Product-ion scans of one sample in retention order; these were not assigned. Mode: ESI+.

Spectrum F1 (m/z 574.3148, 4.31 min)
79.061	586
81.076	448
88.046	926
91.060	382
93.077	398
95.093	260
98.990	999
105.073	231
119.092	425
123.123	332
125.006	344
184.078	680
389.301	516
390.310	293

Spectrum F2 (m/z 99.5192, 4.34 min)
81.003	372
84.955	302
88.015	360
88.030	709
92.955	197
94.945	221
96.988	337
97.016	999
97.036	267

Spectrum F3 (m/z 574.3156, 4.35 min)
79.062	283
81.077	621
86.103	287
88.046	478
91.061	282
93.077	239
98.991	999
105.076	194
119.089	168
121.106	205
123.123	224
125.004	205
184.077	213
389.304	168

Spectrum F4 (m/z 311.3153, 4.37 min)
79.062	874
81.077	829
83.056	250
83.093	999
93.075	455
95.091	305
97.071	335
97.106	325
109.108	285
111.085	255
125.101	240
150.140	275
163.152	355
293.290	250

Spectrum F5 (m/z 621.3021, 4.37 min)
79.061	808
81.077	750
89.067	274
91.061	506
93.076	478
95.091	579
98.990	999
105.076	489
107.091	236
109.108	204
119.091	253
121.107	255
131.090	214
361.276	596

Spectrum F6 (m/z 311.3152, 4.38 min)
79.060	394
81.077	999
83.056	840
83.092	982
86.069	336
93.081	739
94.080	336
100.084	932
111.120	445
121.107	353
125.104	394
275.274	344
293.283	504
311.315	428

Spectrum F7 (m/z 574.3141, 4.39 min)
79.061	577
81.077	999
86.102	201
88.047	959
91.060	308
93.076	401
95.092	405
98.991	913
104.113	195
119.091	252
123.122	482
131.093	180
184.077	573
389.307	493

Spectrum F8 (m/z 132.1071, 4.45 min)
74.944	157
79.010	161
86.104	778
87.999	120
88.009	87
92.954	216
97.017	723
98.015	999
106.020	456
107.018	635
108.019	161
115.966	239
117.969	101
124.968	87

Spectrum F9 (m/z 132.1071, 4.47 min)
74.946	137
86.104	665
88.012	247
89.008	125
97.015	999
97.088	152
98.013	327
106.021	406
107.016	794
108.017	114
115.969	350
116.979	148
117.967	239
119.976	125

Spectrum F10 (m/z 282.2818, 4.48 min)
79.062	890
81.077	999
83.092	821
86.066	551
88.083	574
93.077	810
95.093	327
96.088	413
97.107	442
98.080	287
107.089	350
109.108	350
265.253	396
282.281	781

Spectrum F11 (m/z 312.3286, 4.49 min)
81.079	185
83.091	387
88.083	220
105.001	103
115.100	99
119.091	99
184.174	194
189.012	108
237.112	103
270.260	216
270.287	95
291.877	95
310.332	171
312.329	999

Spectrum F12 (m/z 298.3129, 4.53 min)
81.077	66
102.097	96
105.077	118
109.107	91
119.022	72
121.104	66
139.101	85
141.864	63
156.178	63
156.997	55
190.966	66
256.271	391
257.268	91
298.312	999

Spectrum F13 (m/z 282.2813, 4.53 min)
79.061	682
81.077	999
83.089	355
84.088	428
88.084	288
93.078	600
95.091	970
97.073	543
97.108	365
100.085	293
121.106	317
135.123	346
149.138	269
282.283	562

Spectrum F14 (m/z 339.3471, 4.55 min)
79.063	161
81.077	177
83.093	999
91.061	200
93.078	582
95.056	271
95.092	433
97.108	326
111.089	177
121.109	342
233.222	149
298.311	318
303.319	208
321.323	393

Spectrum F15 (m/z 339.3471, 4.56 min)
79.062	299
81.076	168
83.092	999
86.070	242
93.076	259
95.090	467
97.072	175
97.107	265
107.092	143
109.108	206
111.084	137
121.106	257
298.313	324
339.345	227

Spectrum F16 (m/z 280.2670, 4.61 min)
79.062	241
81.078	999
83.057	270
83.095	599
84.086	217
86.067	229
97.070	329
97.110	376
100.083	341
100.116	229
111.085	217
135.123	411
156.145	247
247.248	264

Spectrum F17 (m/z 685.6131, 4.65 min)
81.077	297
86.103	229
93.077	188
95.092	176
107.091	145
109.108	159
119.091	130
121.107	105
123.126	84
125.006	332
133.105	92
135.121	139
163.152	81
184.077	999

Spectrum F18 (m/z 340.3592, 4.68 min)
79.061	63
81.087	43
83.096	93
86.067	98
88.083	317
93.078	58
95.092	70
96.096	51
135.123	43
136.124	35
142.984	36
303.312	55
338.341	144
340.358	999

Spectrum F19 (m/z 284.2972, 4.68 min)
81.079	276
83.058	65
83.090	122
84.087	286
86.068	93
88.081	107
91.061	109
95.089	101
97.106	88
100.083	73
128.114	74
266.290	99
282.287	110
284.297	999

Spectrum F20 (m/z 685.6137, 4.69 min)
79.061	94
81.077	396
86.104	324
93.077	177
95.093	326
107.092	220
109.107	158
121.107	150
123.123	107
125.005	309
135.122	149
147.123	115
161.136	85
184.078	999

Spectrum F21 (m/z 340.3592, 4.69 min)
79.062	65
81.077	81
83.090	71
88.083	266
93.077	50
95.095	62
97.107	48
100.082	78
109.107	58
111.085	56
125.007	56
135.124	65
338.347	89
340.359	999

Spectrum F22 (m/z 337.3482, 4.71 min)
79.062	252
81.079	777
86.068	533
88.084	999
97.104	207
108.097	207
114.099	281
118.995	207
122.109	185
138.947	200
140.991	229
173.014	192
236.025	200
337.347	555

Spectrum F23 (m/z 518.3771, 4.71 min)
88.046	130
98.991	297
104.113	122
173.042	181
184.079	204
249.072	931
250.077	139
305.131	739
337.276	143
361.195	999
362.197	250
417.255	363
418.258	145
473.318	224

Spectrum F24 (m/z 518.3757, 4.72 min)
86.104	107
98.991	166
147.122	112
173.041	197
184.077	91
249.069	999
250.073	134
305.133	615
306.134	115
361.195	817
362.198	205
417.257	389
418.263	98
473.322	249

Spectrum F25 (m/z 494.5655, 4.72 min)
79.063	20
85.109	46
86.102	58
98.992	21
104.112	21
125.003	26
147.115	18
184.075	95
191.853	19
242.283	30
249.069	78
361.197	26
492.557	47
494.568	999

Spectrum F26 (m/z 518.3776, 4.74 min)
98.992	113
147.122	75
173.041	221
184.078	71
249.070	999
250.075	119
305.132	506
306.137	67
361.194	743
362.197	148
417.256	330
418.260	107
473.320	187
474.325	69

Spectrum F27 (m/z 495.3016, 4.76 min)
83.093	62
85.109	101
86.104	196
88.045	31
98.989	82
104.112	74
125.004	40
133.080	42
155.019	47
184.073	151
270.314	39
492.548	35
493.545	41
495.301	999

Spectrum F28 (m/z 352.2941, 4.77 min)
81.080	82
82.071	104
86.106	199
98.989	63
104.110	82
116.996	65
122.999	66
125.004	276
127.007	53
184.078	999
185.078	78
264.273	774
265.272	184
312.319	78

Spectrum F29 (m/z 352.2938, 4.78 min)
79.060	109
82.072	191
86.104	635
94.073	166
98.990	281
104.113	160
123.122	99
125.006	724
126.010	86
184.076	999
264.273	421
265.270	134
284.298	96
335.202	73

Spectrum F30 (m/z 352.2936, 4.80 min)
82.072	320
86.104	470
94.079	57
98.992	147
104.114	52
109.099	55
125.004	319
184.076	999
185.081	112
207.033	62
256.267	79
264.272	524
265.273	65
341.943	71

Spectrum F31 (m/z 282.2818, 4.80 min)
79.063	327
81.076	999
83.092	608
86.066	275
93.077	228
95.092	356
97.068	292
98.078	222
121.108	432
125.101	339
136.134	234
240.246	216
266.267	205
282.286	748

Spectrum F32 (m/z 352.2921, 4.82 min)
81.075	72
82.071	222
83.077	55
86.081	70
86.102	518
98.991	201
103.079	53
108.086	114
116.975	63
125.005	350
155.040	59
184.076	999
264.272	374
265.273	135

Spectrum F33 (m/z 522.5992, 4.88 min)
81.078	41
83.093	57
86.104	92
88.045	97
93.077	37
95.091	32
98.990	105
104.111	46
125.003	63
184.078	249
251.045	34
337.275	85
339.285	46
522.599	999

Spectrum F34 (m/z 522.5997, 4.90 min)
81.077	137
85.109	52
86.103	182
88.046	226
98.991	201
104.113	62
107.092	49
125.004	102
184.077	322
250.074	74
337.278	151
339.294	101
362.194	44
522.599	999

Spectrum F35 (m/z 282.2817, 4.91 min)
81.078	999
83.092	748
86.068	305
93.078	658
95.091	497
97.070	269
105.075	251
107.092	299
114.101	239
135.117	257
149.137	275
167.147	233
179.164	233
282.279	580

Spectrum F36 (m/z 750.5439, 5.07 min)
79.062	999
81.077	948
91.061	857
93.076	732
95.092	838
105.076	634
109.107	308
119.091	466
120.972	347
121.107	312
133.106	335
361.276	775
362.279	334
385.276	490

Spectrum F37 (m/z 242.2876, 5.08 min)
76.032	102
94.036	57
111.042	124
113.023	204
119.999	83
129.059	264
131.053	57
133.026	162
135.038	45
142.161	94
147.025	83
201.107	79
223.161	72
242.287	999

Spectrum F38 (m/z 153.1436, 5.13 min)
82.062	152
83.065	112
91.061	119
96.096	65
118.072	98
125.112	116
153.143	999

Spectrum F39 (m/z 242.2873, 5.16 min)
83.095	86
95.024	144
96.026	83
114.022	55
121.103	69
129.054	155
131.052	55
133.025	61
137.056	69
140.034	50
145.048	102
157.057	97
225.138	86
242.288	999

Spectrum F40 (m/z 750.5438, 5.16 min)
79.061	789
81.077	999
91.061	520
93.076	782
95.092	761
97.071	247
105.076	556
107.091	262
109.107	339
119.092	509
120.971	248
203.183	248
292.305	261
361.275	885

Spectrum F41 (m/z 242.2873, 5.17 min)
84.029	98
109.040	139
113.024	95
115.035	81
128.065	95
129.052	887
131.031	81
145.048	230
147.033	98
147.048	129
151.077	98
159.046	91
174.109	102
242.286	999

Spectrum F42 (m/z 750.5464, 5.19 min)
79.061	860
81.077	999
83.093	315
91.061	755
93.076	870
95.092	932
105.051	247
105.076	514
107.092	241
119.091	372
131.090	341
133.107	250
292.304	225
361.276	673

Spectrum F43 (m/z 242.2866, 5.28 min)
93.050	79
109.036	79
118.034	117
129.053	259
130.062	135
131.034	95
132.028	85
145.042	60
146.924	69
147.042	148
223.157	82
225.081	63
225.149	72
242.288	999

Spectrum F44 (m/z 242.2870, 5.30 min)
95.019	67
111.042	98
113.025	219
127.037	77
129.053	192
130.053	89
173.078	48
177.095	55
185.071	55
223.038	29
223.170	125
242.289	999

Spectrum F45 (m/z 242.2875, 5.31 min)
77.013	99
85.104	158
111.048	54
113.021	423
118.037	126
129.052	999
145.049	63
190.130	99
227.143	85
242.288	904

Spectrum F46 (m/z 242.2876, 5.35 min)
91.064	112
107.066	141
113.025	145
114.022	79
127.037	137
129.058	477
130.054	133
131.052	95
132.040	100
145.049	149
147.048	170
211.063	220
223.170	253
242.290	999

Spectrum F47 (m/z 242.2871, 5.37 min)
78.014	93
79.062	90
83.093	90
113.020	304
121.986	73
128.041	93
129.049	301
130.048	111
131.050	83
137.074	97
147.047	104
161.101	118
168.059	86
242.287	999

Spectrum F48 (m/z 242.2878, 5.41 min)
85.109	121
107.060	83
111.044	97
113.024	337
115.015	62
129.039	55
129.056	180
137.076	118
160.084	73
224.164	55
227.139	139
242.291	999

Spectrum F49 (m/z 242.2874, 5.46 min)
79.029	104
107.066	97
111.042	201
113.021	236
116.030	108
118.070	90
129.056	458
145.018	90
145.042	121
147.042	80
161.049	97
181.166	125
202.138	104
242.290	999

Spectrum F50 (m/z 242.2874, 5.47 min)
77.012	158
86.103	97
89.049	110
113.024	487
114.962	89
129.051	394
130.056	162
131.049	85
147.041	114
177.056	102
185.092	102
186.095	93
240.775	89
242.290	999

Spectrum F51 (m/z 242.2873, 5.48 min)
83.095	88
95.017	100
111.044	67
113.021	62
129.034	88
129.052	240
131.049	62
208.133	35
223.131	76
242.288	999

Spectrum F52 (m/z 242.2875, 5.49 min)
109.103	60
113.022	201
129.053	430
133.029	80
137.061	57
147.045	139
148.030	55
164.157	82
169.082	42
201.112	67
203.099	40
223.167	57
242.287	999

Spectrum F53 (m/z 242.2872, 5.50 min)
77.009	114
96.011	72
111.041	219
115.013	85
127.019	75
127.034	95
129.054	199
131.035	219
133.022	65
145.045	232
147.047	121
181.075	72
203.148	121
242.287	999

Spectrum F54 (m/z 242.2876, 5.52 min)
77.996	30
79.026	101
83.091	71
85.109	73
100.024	54
111.043	68
114.021	46
128.959	52
129.052	112
131.034	131
145.053	49
197.088	63
223.163	84
242.287	999

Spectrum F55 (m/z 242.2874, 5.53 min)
77.046	79
83.089	73
85.107	95
108.077	86
113.022	95
129.033	79
129.052	195
131.027	70
142.063	98
145.049	82
181.072	76
202.097	73
223.114	82
242.290	999

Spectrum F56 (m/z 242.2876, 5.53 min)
77.010	87
95.023	116
100.119	80
111.037	61
113.023	344
129.052	533
131.054	193
147.030	77
147.048	96
159.096	58
160.970	58
161.096	87
167.073	61
242.285	999

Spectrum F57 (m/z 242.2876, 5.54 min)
85.106	107
111.038	71
112.116	61
113.023	310
116.015	96
127.045	86
129.053	325
133.031	139
145.048	71
147.044	89
161.059	107
207.137	71
242.289	999

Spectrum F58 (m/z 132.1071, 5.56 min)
86.104	999
89.012	123
97.017	655
98.013	123
106.019	413
107.017	98
107.068	62
115.970	159
116.973	156
117.968	58
121.967	109

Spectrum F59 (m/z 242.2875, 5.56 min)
112.044	60
113.020	55
115.058	78
129.053	250
145.050	218
147.044	66
151.070	53
201.115	50
223.174	30
242.290	999

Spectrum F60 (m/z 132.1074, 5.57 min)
74.945	86
86.104	999
88.011	216
92.953	96
96.969	182
97.017	360
98.013	106
106.019	316
115.966	206
116.980	179
118.973	233
119.960	86
121.968	103
123.971	82

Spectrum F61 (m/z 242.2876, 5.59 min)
120.033	42
127.036	44
129.051	232
130.007	73
130.034	42
130.055	42
133.035	86
146.052	60
152.051	36
153.117	44
205.116	52
223.169	44
226.172	99
242.289	999

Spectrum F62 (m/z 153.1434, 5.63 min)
84.073	61
96.087	81
97.015	87
110.076	116
111.095	77
116.979	55
125.111	61
153.143	999

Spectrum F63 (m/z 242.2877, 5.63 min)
107.068	89
111.046	211
112.048	214
113.020	182
117.075	54
129.054	361
130.072	64
131.030	179
145.054	80
147.042	223
154.076	64
200.062	80
223.159	223
242.289	999

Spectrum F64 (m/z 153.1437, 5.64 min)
84.071	47
96.087	108
110.105	94
112.092	72
123.091	89
153.143	999

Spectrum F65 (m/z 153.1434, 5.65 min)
84.090	55
109.078	146
111.095	76
112.080	97
153.145	999

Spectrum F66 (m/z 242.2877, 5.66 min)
83.088	49
85.109	142
96.016	98
102.023	67
111.038	75
113.024	130
115.019	101
129.052	258
131.039	72
145.047	209
146.051	61
147.042	61
227.062	78
242.286	999

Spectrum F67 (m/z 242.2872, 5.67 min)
75.036	77
113.009	77
115.018	69
129.055	389
130.041	83
130.066	94
143.085	74
145.043	200
160.097	97
186.104	74
203.138	92
204.104	80
216.122	57
242.287	999

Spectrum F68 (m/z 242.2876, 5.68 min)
85.105	212
95.015	93
111.045	104
113.022	119
114.020	89
127.038	93
129.054	293
130.054	130
133.026	297
134.079	89
145.047	111
160.104	85
223.170	193
242.286	999

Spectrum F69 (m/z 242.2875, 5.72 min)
77.003	54
95.027	46
113.003	48
113.025	35
129.052	146
145.048	44
147.024	44
147.038	60
167.104	38
223.152	40
225.106	50
225.151	50
228.897	73
242.285	999

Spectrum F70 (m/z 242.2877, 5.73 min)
77.003	118
79.034	202
81.009	110
85.109	346
111.045	114
111.065	96
114.017	118
129.054	219
131.034	193
131.091	105
133.030	145
137.947	101
221.137	105
242.288	999

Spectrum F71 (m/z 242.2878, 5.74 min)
94.042	65
111.042	69
116.015	110
129.054	828
130.057	143
133.028	102
145.047	106
146.043	114
147.041	212
151.994	90
172.117	82
200.091	114
222.918	86
242.288	999

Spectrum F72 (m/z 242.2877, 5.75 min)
80.056	52
111.043	160
113.021	209
127.038	44
129.027	75
129.052	342
130.052	100
131.033	83
133.034	68
148.040	46
197.115	48
204.105	46
226.116	44
242.288	999

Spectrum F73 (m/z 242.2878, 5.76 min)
95.016	124
95.080	48
111.044	112
113.021	121
115.014	78
129.054	299
131.036	181
147.044	91
181.087	54
242.289	999

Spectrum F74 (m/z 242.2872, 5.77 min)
85.109	162
95.012	157
100.124	78
113.021	177
114.044	68
129.054	460
145.048	66
147.044	116
160.099	83
186.066	66
223.167	111
225.975	58
240.740	63
242.288	999

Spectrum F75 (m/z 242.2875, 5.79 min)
85.108	73
95.020	61
113.021	175
120.032	63
126.133	63
127.036	78
129.053	471
133.024	36
145.050	58
147.043	80
227.137	46
236.292	44
242.288	999

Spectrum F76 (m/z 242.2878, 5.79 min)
79.058	68
80.986	55
100.028	55
105.048	62
111.044	62
113.025	156
124.054	57
127.040	90
129.053	559
130.057	112
145.050	200
147.020	57
223.164	97
242.288	999

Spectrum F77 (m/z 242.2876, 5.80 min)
95.013	68
102.047	56
111.035	59
115.017	54
129.052	201
131.031	56
146.041	70
149.016	75
190.138	42
204.136	47
223.145	49
223.170	122
227.123	65
242.289	999

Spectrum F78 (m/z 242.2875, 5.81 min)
77.011	105
111.046	73
113.023	356
115.013	164
119.067	128
129.055	315
130.058	96
131.030	64
131.050	128
137.104	150
226.163	82
227.141	87
242.285	999

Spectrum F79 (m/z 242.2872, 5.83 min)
76.995	87
85.110	65
112.047	65
129.053	576
130.052	55
135.101	91
137.057	87
160.104	107
202.105	74
203.106	116
223.165	52
225.149	71
242.289	999

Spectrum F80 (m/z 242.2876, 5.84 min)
102.029	122
111.043	96
113.023	192
115.017	81
128.944	67
129.055	662
130.053	107
131.034	163
142.067	78
147.042	104
148.047	67
160.088	81
162.106	89
242.288	999

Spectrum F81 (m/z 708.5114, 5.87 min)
86.103	332
91.061	218
184.077	762
251.049	179
327.082	789
383.142	683
384.146	175
439.203	999
440.207	203
495.266	738
496.266	238
551.330	445
607.389	467
663.459	287

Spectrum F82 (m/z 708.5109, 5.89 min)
147.121	170
184.077	372
251.050	338
327.079	999
383.144	829
384.148	306
439.206	790
440.208	210
495.267	977
496.271	304
551.329	423
607.389	346
663.455	367
664.460	227

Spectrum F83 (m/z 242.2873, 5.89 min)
95.011	79
111.040	92
113.027	124
115.020	62
115.057	53
120.052	64
129.053	173
131.019	53
145.047	47
147.043	49
179.106	43
187.096	47
207.133	47
242.289	999

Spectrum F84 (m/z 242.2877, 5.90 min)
85.106	97
95.018	87
111.046	108
113.021	200
115.104	46
118.040	61
129.056	266
131.039	77
145.054	202
146.050	61
147.046	64
205.116	56
225.124	49
242.289	999

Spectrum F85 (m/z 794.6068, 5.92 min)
86.104	300
87.106	38
125.005	156
146.988	35
184.077	999
185.080	52
731.501	28

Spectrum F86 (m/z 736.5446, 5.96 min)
75.103	139
86.103	254
87.053	113
87.109	141
125.006	311
184.079	999
185.083	146
439.202	116
441.495	100
492.573	108
495.258	172
520.589	126
551.338	121
736.539	187

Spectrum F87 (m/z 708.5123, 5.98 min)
147.122	185
251.049	317
327.079	974
328.083	214
383.142	766
384.146	195
439.204	878
440.208	225
495.266	999
496.270	286
551.328	502
607.392	539
608.396	205
663.453	370

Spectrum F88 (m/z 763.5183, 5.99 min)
86.103	259
87.050	25
100.120	20
101.077	625
102.134	283
103.137	38
125.005	177
184.077	999
185.086	29

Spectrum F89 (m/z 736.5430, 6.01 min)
75.107	137
81.078	60
86.104	348
87.054	74
125.005	159
126.009	71
184.077	999
186.077	59
383.139	77
439.197	67
485.205	60
495.263	112
551.328	106
736.533	89

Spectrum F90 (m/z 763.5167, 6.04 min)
86.104	363
101.078	550
102.135	173
104.112	49
125.005	199
184.077	999

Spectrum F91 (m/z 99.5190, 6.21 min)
79.006	56
80.003	53
86.947	54
88.013	179
89.010	51
92.953	116
95.988	58
97.016	999
98.016	277

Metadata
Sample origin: Mus musculus
Mass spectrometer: impact
Sample: extract: aqueous (50% methanol); time: 8 weeks post-infection; treatment: Leishmania major infection; material: ear tissue, lesion site or matched center
Project: Leishmania major ear infection Apr 2017
